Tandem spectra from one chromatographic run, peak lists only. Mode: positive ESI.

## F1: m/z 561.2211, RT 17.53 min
83.049:11 109.063:5 134.088:3 147.081:9 151.076:100 152.079:14 173.063:6 173.091:4 193.088:11 213.130:5 229.124:6 231.144:7 247.135:5 249.145:5

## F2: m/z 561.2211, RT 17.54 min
83.048:13 123.084:4 133.074:3 147.081:11 151.077:100 152.079:9 173.056:5 173.094:9 193.089:6 213.132:4 229.120:5 231.138:8 247.141:5 249.142:7

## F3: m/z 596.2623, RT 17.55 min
83.046:3 147.085:4 151.075:100 152.080:10 173.096:4 191.072:3 193.085:11 213.134:3 231.136:8 247.140:4 249.148:33 250.154:6 561.239:14 562.234:5

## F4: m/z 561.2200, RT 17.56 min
81.075:5 83.051:10 133.064:6 147.083:11 149.058:4 151.075:100 152.080:12 173.064:4 193.088:8 213.135:5 229.122:4 231.134:8 247.120:5 249.151:8

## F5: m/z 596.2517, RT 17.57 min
147.080:4 151.076:100 152.079:9 173.096:3 193.090:9 213.132:4 229.127:4 231.140:6 247.137:7 249.155:19 250.153:5 279.105:3 561.233:14 562.235:10

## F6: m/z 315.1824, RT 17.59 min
67.055:12 81.067:6 83.086:15 109.102:70 110.103:6 159.081:6 189.092:17 207.104:39 230.093:7 231.101:27 232.117:17 245.117:100 246.124:8 259.136:16

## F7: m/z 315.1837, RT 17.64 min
67.054:17 69.069:10 81.071:10 83.086:13 95.084:9 109.101:100 110.105:12 189.092:15 207.103:30 231.102:29 232.107:16 245.118:58 246.120:15 259.134:22

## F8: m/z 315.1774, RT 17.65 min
67.054:15 81.068:11 83.085:14 109.101:100 159.079:6 185.093:7 189.095:16 207.102:36 231.101:21 232.110:9 233.115:7 245.118:57 246.121:9 259.132:15

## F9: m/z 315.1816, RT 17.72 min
67.054:18 69.070:2 81.071:5 107.085:2 109.102:100 110.105:6 161.099:2 189.091:7 207.102:15 208.107:2 231.102:6 245.120:4

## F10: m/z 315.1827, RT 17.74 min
67.055:13 81.070:6 109.101:100 110.105:8 161.098:2 189.089:6 207.101:16 231.101:5 245.117:2

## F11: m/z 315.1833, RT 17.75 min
67.055:16 81.070:6 109.102:100 110.105:7 161.095:2 189.091:5 207.103:15 231.101:3

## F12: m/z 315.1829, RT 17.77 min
67.054:17 81.070:7 109.101:100 110.105:7 161.096:2 189.093:5 207.102:14 231.101:5

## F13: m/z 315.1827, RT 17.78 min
67.054:14 81.070:6 109.101:100 110.104:7 189.091:5 207.102:14 231.103:4

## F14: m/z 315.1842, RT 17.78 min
67.054:15 69.069:2 81.070:6 109.102:100 110.106:8 161.097:2 189.091:5 207.102:15 208.104:2 231.104:5 245.118:3

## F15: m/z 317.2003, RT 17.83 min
67.056:10 68.061:4 81.069:6 82.072:5 109.101:100 110.104:14 173.100:4 189.093:10 191.105:4 207.101:18 231.099:7 232.102:4 245.117:5 315.193:6

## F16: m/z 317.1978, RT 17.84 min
67.054:20 81.069:9 107.083:3 109.101:100 110.107:28 161.094:7 189.091:8 207.102:15 208.105:5 231.101:8 231.134:4 232.109:5 245.110:5 315.201:4

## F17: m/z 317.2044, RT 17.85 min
67.054:11 69.070:7 81.069:4 109.102:100 110.104:19 161.095:3 189.093:8 207.103:23 208.106:5 216.075:3 231.101:14 232.113:4 245.114:3 315.193:5

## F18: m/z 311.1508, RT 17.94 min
83.085:53 91.049:13 200.103:12 201.052:25 214.062:12 227.075:25 228.080:100 229.087:32 241.085:41 242.099:12 243.096:15 255.081:12 268.111:50 269.110:15

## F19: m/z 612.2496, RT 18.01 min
83.050:10 151.076:100 152.080:15 183.064:5 193.078:7 201.073:4 231.146:8 249.150:16 297.177:4 299.202:4 317.217:8

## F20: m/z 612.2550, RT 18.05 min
83.049:12 151.076:100 152.079:13 173.098:3 183.070:8 193.088:6 201.077:3 201.116:2 213.128:3 231.139:3 249.149:15 250.169:4 281.136:7 313.107:3

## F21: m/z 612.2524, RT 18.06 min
83.049:11 147.094:2 151.076:100 152.082:9 175.070:3 181.118:2 183.068:3 193.087:2 201.082:2 231.141:6 249.149:17 250.185:2 281.137:4

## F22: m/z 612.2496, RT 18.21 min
83.046:10 151.077:100 152.075:10 175.076:5 181.121:5 193.084:5 201.125:5 213.140:6 231.135:7 249.150:16 250.151:5 273.151:6 281.143:7 415.201:4

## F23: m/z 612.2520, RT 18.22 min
83.050:16 151.075:100 152.083:13 181.119:3 183.062:8 193.082:5 207.083:3 213.124:7 231.141:4 249.151:13 250.153:3 281.129:6

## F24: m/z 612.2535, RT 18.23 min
83.050:9 151.076:100 152.079:12 181.124:4 183.066:6 184.061:3 193.090:3 201.076:3 213.131:2 225.083:2 231.141:6 249.153:13 250.151:3 281.138:4

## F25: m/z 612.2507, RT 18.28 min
83.050:7 123.083:4 151.076:100 152.077:13 173.092:3 175.076:5 181.085:3 181.125:4 183.068:7 201.073:4 231.139:7 249.150:14 281.139:9 297.105:3

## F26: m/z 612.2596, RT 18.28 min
83.048:6 123.079:3 151.075:100 151.134:3 152.078:12 181.123:3 183.069:9 193.083:4 201.073:4 231.140:8 249.148:16 281.141:6 296.101:4 333.137:3

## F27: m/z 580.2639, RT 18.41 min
83.048:15 151.076:100 152.081:8 173.107:6 227.168:5 231.139:8 249.153:20 263.105:12 265.091:5 297.094:9 448.279:5 471.356:5

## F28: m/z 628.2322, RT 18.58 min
81.081:6 83.048:4 151.076:100 152.075:5 173.116:4 193.082:13 231.140:12 249.148:12 249.191:5 281.121:11 295.087:7 583.964:4 593.221:9 594.220:6

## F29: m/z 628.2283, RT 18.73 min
83.050:12 135.119:7 151.076:100 152.080:16 213.123:6 227.017:7 231.138:30 249.149:61 250.158:14 262.082:6 281.129:6 299.207:10 313.207:7 487.706:6

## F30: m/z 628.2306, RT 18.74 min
83.047:4 133.064:8 151.075:100 152.081:10 179.148:5 187.130:4 191.105:4 231.139:19 249.145:48 250.152:8 265.142:3 275.172:4 316.179:4 495.222:3

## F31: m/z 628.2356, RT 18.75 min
83.051:6 133.070:4 148.101:4 151.076:100 151.138:5 152.078:10 231.142:19 249.149:61 250.150:11 263.108:7 281.119:8 281.166:6 283.163:5 345.061:5

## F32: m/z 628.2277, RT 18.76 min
83.047:9 133.064:5 135.122:6 147.124:4 151.076:100 152.079:13 191.113:4 231.138:21 249.149:69 250.149:14 263.108:6 284.199:6 406.208:5 423.395:4

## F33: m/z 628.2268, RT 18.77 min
83.048:8 151.075:100 152.077:6 165.089:6 179.047:7 193.082:7 231.141:22 249.146:72 250.142:10 264.175:5 283.126:5 315.187:6 319.209:5 505.277:5

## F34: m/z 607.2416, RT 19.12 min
193.084:100 340.238:91 579.268:100

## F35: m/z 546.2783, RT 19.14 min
83.048:15 133.066:4 135.119:3 151.076:100 152.078:8 181.125:6 183.045:13 231.134:6 249.143:4 263.108:9 324.145:3 375.156:4 413.190:4 432.245:4

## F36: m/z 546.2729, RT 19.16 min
83.049:17 129.103:3 135.133:4 151.076:100 152.079:12 175.073:5 181.125:4 183.049:5 213.128:3 231.133:5 249.152:6 263.107:8 265.128:3 281.139:3

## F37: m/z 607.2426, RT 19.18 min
297.182:90 547.212:100

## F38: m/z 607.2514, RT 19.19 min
184.085:3 189.111:4 461.198:3 547.256:4 579.250:3 607.256:100

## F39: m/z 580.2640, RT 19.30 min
83.051:7 133.071:6 151.075:100 152.084:9 177.092:13 189.085:5 193.089:5 214.144:5 231.141:15 249.147:32 250.153:6

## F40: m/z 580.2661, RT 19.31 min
83.049:9 135.105:3 147.085:4 151.075:100 152.084:5 177.091:8 178.093:3 193.090:11 213.127:4 231.137:7 232.158:3 249.152:19 250.158:8 281.121:4

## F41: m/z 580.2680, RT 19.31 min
83.047:9 147.079:3 151.075:100 152.079:9 177.094:4 183.058:3 193.092:5 231.140:13 232.143:3 249.149:28 250.155:6 263.121:3 279.100:3 297.103:4

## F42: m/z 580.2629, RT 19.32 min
83.050:3 95.013:3 147.082:3 151.075:100 152.079:15 175.087:2 177.095:4 193.084:9 231.142:9 249.152:18 250.174:3 297.097:3 297.246:2

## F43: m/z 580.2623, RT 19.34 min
81.072:2 83.050:8 133.064:2 147.083:4 149.097:3 151.076:100 152.075:9 193.087:9 194.093:3 213.124:4 231.139:10 249.149:26 250.151:7 297.096:4

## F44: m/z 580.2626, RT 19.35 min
83.051:3 133.062:2 147.079:5 149.097:3 151.075:100 152.081:9 175.073:3 193.087:6 231.138:12 249.150:18 250.153:3 297.101:4

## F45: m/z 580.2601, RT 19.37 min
83.048:4 147.076:3 148.079:2 151.076:100 152.079:8 193.084:11 231.140:11 249.147:23 250.149:6 297.101:4

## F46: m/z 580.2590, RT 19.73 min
115.051:4 151.074:100 152.094:8 175.086:5 183.042:13 185.053:4 213.126:4 227.213:4 231.139:8 249.149:12 265.189:6 297.114:8 337.117:4 495.265:4

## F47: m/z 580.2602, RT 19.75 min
81.073:5 151.077:100 152.077:14 152.107:4 177.092:3 183.046:6 193.089:4 215.101:3 217.146:3 249.148:13 265.196:4 280.138:5 314.188:4 414.195:3

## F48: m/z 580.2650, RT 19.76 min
147.081:5 151.076:100 152.080:12 193.091:6 213.128:6 227.137:5 231.138:8 249.148:13 297.123:6 413.168:6 431.176:5

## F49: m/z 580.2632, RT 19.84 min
83.050:6 151.075:100 151.120:4 152.076:15 183.058:6 231.129:7 249.148:23 250.147:4

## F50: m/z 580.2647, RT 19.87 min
83.049:3 133.065:3 151.076:100 152.079:10 231.142:4 249.151:21 250.152:4 365.035:3

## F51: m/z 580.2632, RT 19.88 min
83.047:3 151.075:100 152.078:15 183.057:3 231.138:6 249.147:19

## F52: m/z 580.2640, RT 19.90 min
83.050:5 109.067:3 151.077:100 152.080:11 193.088:2 231.137:7 249.149:26 250.160:4 297.114:2

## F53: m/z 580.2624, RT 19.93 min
83.050:3 151.075:100 152.080:10 231.137:5 249.149:21 250.154:3

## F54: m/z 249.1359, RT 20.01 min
82.044:5 83.049:100 84.055:11 85.073:6 109.065:8 133.071:5 151.076:33

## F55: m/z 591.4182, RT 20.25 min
83.053:9 411.359:100 412.365:36 413.374:5 429.384:12

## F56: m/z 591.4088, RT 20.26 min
81.072:5 85.029:6 244.922:6 411.366:100 412.368:26 429.379:12 430.375:5

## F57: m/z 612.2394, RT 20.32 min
115.015:5 133.060:8 151.076:100 152.077:11 161.092:4 249.141:12 295.191:4 301.187:5 333.237:5

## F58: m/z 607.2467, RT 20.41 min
229.174:73 267.150:73 283.163:81 547.231:100 548.280:93

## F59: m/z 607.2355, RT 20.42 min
547.226:88 588.383:100 589.267:95

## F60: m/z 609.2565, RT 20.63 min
109.106:38 297.192:81 327.164:28 376.264:32 591.283:100

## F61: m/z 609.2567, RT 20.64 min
151.069:19 279.167:25 297.184:65 315.213:25 531.255:26 591.264:100 591.362:24 592.268:34

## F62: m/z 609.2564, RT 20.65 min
259.166:22 297.185:83 297.238:20 559.251:21 591.253:100 591.354:38 592.268:56

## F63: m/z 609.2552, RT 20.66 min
151.075:18 230.131:18 297.183:45 298.193:20 301.127:21 313.290:17 513.194:16 551.247:20 591.258:100 592.259:49

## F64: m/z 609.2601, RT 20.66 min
285.175:19 297.182:58 299.189:19 486.262:19 531.236:22 560.379:22 591.255:100 592.257:54

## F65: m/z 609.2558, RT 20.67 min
151.077:20 275.151:18 297.193:65 299.176:28 449.228:17 512.443:16 531.235:21 531.431:17 559.252:18 591.262:100 592.275:67

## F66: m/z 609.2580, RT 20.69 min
135.075:22 177.092:15 228.165:15 297.200:33 531.231:15 559.220:21 591.257:100 591.385:21 592.258:34

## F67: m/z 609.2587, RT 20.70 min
87.048:5 109.097:4 257.148:4 297.184:5 298.211:4 591.255:14 592.255:10 609.265:100

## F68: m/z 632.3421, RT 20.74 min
83.049:6 134.072:6 151.075:100 151.127:11 152.077:9 231.135:7 249.151:17 298.123:26 298.164:12 299.152:7 299.188:6 315.150:5 324.147:5

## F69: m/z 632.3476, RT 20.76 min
151.076:100 152.077:15 152.111:6 190.096:5 207.114:5 231.112:5 231.147:5 249.150:19 281.130:9 298.123:17 299.197:4 300.134:4 301.218:7 317.216:6

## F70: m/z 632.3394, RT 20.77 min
109.066:3 135.084:4 151.075:100 152.079:5 226.107:3 231.138:6 232.161:3 249.146:12 250.156:3 281.122:3 293.137:3 295.128:3 298.127:17 315.151:7

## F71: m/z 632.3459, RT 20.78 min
151.075:100 152.080:10 206.079:4 231.139:6 249.148:17 281.118:5 296.085:4 298.125:29 299.120:6 299.175:4 315.157:4 318.228:4 596.423:4

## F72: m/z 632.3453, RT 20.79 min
147.083:5 151.076:100 152.078:12 217.116:5 227.107:5 231.145:9 249.146:27 250.147:8 281.118:6 298.125:38 299.119:6 315.153:9 331.228:5

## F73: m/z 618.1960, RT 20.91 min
151.071:48 231.156:44 271.136:100 272.157:43

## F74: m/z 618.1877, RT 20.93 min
151.075:54 267.245:28 271.125:100 369.058:28

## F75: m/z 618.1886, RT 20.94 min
151.075:71 206.245:34 271.126:100 369.063:44 452.789:27 463.258:26 549.447:26

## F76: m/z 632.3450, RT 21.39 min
151.075:100 152.080:9 177.093:6 207.107:4 231.129:5 249.157:11 250.149:4 297.133:4 298.113:5 300.197:4 318.222:14

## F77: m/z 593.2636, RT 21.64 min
494.357:19 533.251:100 534.263:35

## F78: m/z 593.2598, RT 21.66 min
173.083:20 177.095:20 533.248:100 533.317:39 534.260:29

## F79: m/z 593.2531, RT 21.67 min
287.125:58 311.151:54 533.260:64 533.328:83 534.267:100

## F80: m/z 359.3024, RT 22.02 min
67.057:21 69.071:16 71.085:100 81.071:32 83.087:30 85.101:94 95.086:95 97.102:18 99.119:18 109.102:30 111.117:12 123.117:29 267.267:26 285.283:11

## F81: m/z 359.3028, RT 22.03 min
67.056:15 69.070:18 71.085:100 81.070:50 83.085:38 85.102:81 95.087:84 97.102:33 99.118:25 109.102:36 111.118:16 123.117:27 267.268:27 341.305:29

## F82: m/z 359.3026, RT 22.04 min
67.053:15 69.069:14 71.085:100 81.072:34 83.087:23 85.101:92 95.086:78 97.103:18 109.101:38 111.115:14 123.116:23 137.131:11 267.269:20 341.302:15

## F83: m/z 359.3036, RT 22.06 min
67.054:26 69.070:21 71.085:98 81.071:32 83.086:36 85.102:100 95.085:76 97.102:43 109.101:54 111.116:13 113.133:14 123.117:12 267.274:15 341.299:14

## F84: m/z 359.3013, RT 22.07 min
67.055:29 69.070:15 71.085:100 81.069:45 83.086:42 85.102:85 95.086:63 97.101:39 99.117:20 109.102:34 111.116:15 113.133:16 123.115:26 267.269:23

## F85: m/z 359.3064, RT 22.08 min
67.053:29 69.068:24 71.086:78 81.070:38 83.086:41 85.100:100 95.086:71 97.101:41 99.120:22 109.101:58 111.119:16 123.115:28 137.132:15 267.266:25

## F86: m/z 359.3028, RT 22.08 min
67.053:14 69.068:19 71.085:100 81.070:34 83.087:22 85.101:61 95.087:69 97.101:27 99.119:11 109.101:25 113.131:15 137.131:10 267.270:20 341.299:16

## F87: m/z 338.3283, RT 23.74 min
69.071:49 71.085:41 83.085:100 85.101:31 95.086:33 97.065:28 97.101:66 100.076:27 109.100:21 111.119:31 114.091:33 121.101:20 135.116:18 142.125:18

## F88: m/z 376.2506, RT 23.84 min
209.130:9 210.123:7 292.195:9 293.211:11 302.192:7 376.255:100

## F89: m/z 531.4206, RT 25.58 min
531.437:100

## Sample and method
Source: Eremophila duttonii
Acquired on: micrOTOF-Q II
Preparation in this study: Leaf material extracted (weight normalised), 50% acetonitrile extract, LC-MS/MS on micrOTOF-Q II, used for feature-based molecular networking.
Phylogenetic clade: h
Setting: eremean
Material: leaf extract
Data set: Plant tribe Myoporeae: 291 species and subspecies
